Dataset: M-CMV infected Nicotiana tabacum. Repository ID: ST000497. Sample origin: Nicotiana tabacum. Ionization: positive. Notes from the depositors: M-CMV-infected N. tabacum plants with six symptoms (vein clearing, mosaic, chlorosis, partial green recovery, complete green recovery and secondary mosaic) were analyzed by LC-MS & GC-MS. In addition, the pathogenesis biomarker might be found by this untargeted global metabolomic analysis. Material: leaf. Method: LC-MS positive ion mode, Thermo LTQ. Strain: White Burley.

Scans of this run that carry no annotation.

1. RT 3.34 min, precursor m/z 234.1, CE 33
mz <- c(215.1, 216.0, 217.0)
intensity <- c(14, 11, 999)

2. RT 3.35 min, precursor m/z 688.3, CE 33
mz <- c(329.2, 361.2, 476.4, 494.4, 508.5, 525.7, 526.3, 655.8, 656.4, 670.7)
intensity <- c(20, 14, 17, 999, 26, 135, 965, 42, 291, 14)

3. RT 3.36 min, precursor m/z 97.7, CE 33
mz <- c(68.9, 97.9)
intensity <- c(41, 999)

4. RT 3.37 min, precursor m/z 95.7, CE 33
mz <- c(66.9, 95.9)
intensity <- c(5, 999)

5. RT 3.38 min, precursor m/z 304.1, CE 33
mz <- c(111.1, 199.0, 269.2, 271.0, 272.1, 285.7, 286.4, 287.0)
intensity <- c(26, 216, 14, 16, 10, 98, 211, 999)

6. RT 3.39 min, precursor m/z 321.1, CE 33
mz <- c(164.0, 182.1, 303.0)
intensity <- c(37, 999, 134)

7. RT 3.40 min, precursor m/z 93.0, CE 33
mz <- c(60.9, 63.9, 74.9, 92.9)
intensity <- c(13, 10, 8, 999)

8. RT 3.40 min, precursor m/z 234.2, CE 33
mz <- c(198.0, 215.1, 217.0)
intensity <- c(10, 13, 999)

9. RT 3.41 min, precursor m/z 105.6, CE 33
mz <- c(60.0, 61.9, 72.8, 77.0, 86.9, 88.0, 89.0, 105.9)
intensity <- c(19, 8, 33, 15, 29, 55, 19, 999)

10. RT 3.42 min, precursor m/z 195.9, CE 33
mz <- c(163.8, 177.1, 178.0, 179.0, 181.6)
intensity <- c(999, 188, 52, 14, 48)

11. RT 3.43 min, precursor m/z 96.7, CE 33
mz <- c(95.8, 96.9)
intensity <- c(964, 999)

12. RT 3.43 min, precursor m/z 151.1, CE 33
mz <- c(122.9, 124.0, 151.0)
intensity <- c(999, 310, 242)

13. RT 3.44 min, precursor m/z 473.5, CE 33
mz <- c(163.0, 164.1, 171.2, 275.3, 375.5, 376.5)
intensity <- c(999, 88, 12, 16, 56, 18)

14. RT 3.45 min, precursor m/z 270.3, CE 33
mz <- c(83.9, 197.2, 237.1, 238.2, 251.8, 253.1)
intensity <- c(999, 37, 10, 16, 771, 51)

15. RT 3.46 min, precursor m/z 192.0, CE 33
mz <- c(174.9)
intensity <- c(999)

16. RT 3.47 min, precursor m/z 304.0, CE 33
mz <- c(111.1, 170.1, 199.0, 219.0, 241.1, 257.2, 271.2, 272.2, 285.2, 286.8)
intensity <- c(12, 21, 190, 12, 11, 27, 17, 15, 100, 999)

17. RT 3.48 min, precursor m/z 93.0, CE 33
mz <- c(73.0, 74.9, 92.8)
intensity <- c(6, 13, 999)

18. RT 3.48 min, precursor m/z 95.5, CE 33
mz <- c(94.9, 96.0)
intensity <- c(885, 999)

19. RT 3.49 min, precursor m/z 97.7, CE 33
mz <- c(68.8, 98.0)
intensity <- c(29, 999)

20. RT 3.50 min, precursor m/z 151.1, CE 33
mz <- c(107.1, 121.9, 123.0, 124.0, 132.1, 133.1, 134.1, 151.1)
intensity <- c(10, 93, 999, 122, 35, 42, 15, 420)

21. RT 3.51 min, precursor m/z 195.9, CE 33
mz <- c(135.1, 163.3, 164.0, 177.0, 178.0, 179.0, 180.7, 181.8)
intensity <- c(10, 278, 999, 43, 51, 34, 12, 53)

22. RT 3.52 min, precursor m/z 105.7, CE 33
mz <- c(59.9, 72.9, 86.9, 87.8, 88.9, 106.0)
intensity <- c(26, 30, 49, 88, 21, 999)

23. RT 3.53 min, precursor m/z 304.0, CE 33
mz <- c(111.0, 123.1, 199.1, 259.2, 269.4, 271.2, 272.2, 285.2, 286.3, 287.0)
intensity <- c(25, 40, 215, 11, 14, 25, 11, 49, 176, 999)

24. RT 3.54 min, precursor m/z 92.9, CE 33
mz <- c(60.9, 65.0, 74.9, 85.0, 92.8)
intensity <- c(26, 2, 3, 18, 999)

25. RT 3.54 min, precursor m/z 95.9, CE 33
mz <- c(95.0, 95.9)
intensity <- c(695, 999)

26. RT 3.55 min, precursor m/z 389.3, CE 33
mz <- c(312.4, 313.3, 314.3, 324.3, 325.4, 326.3, 342.3, 343.3, 344.3, 370.5, 371.3, 372.3)
intensity <- c(86, 999, 309, 39, 463, 206, 29, 170, 73, 98, 750, 375)

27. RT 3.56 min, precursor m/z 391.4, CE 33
mz <- c(149.0, 167.0, 270.3, 313.4, 314.3, 315.3, 325.2, 326.2, 327.3, 328.3, 343.5, 344.3, 345.4, 372.4, 373.4, 374.4)
intensity <- c(42, 12, 10, 386, 664, 132, 66, 424, 106, 21, 31, 173, 39, 999, 231, 31)

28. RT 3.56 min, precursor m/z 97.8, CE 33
mz <- c(54.9, 68.9, 97.9)
intensity <- c(24, 42, 999)

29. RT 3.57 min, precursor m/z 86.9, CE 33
mz <- c(58.9, 68.9, 70.0, 86.8)
intensity <- c(2, 10, 2, 999)

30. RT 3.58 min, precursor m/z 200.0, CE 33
mz <- c(181.1, 182.1)
intensity <- c(42, 999)
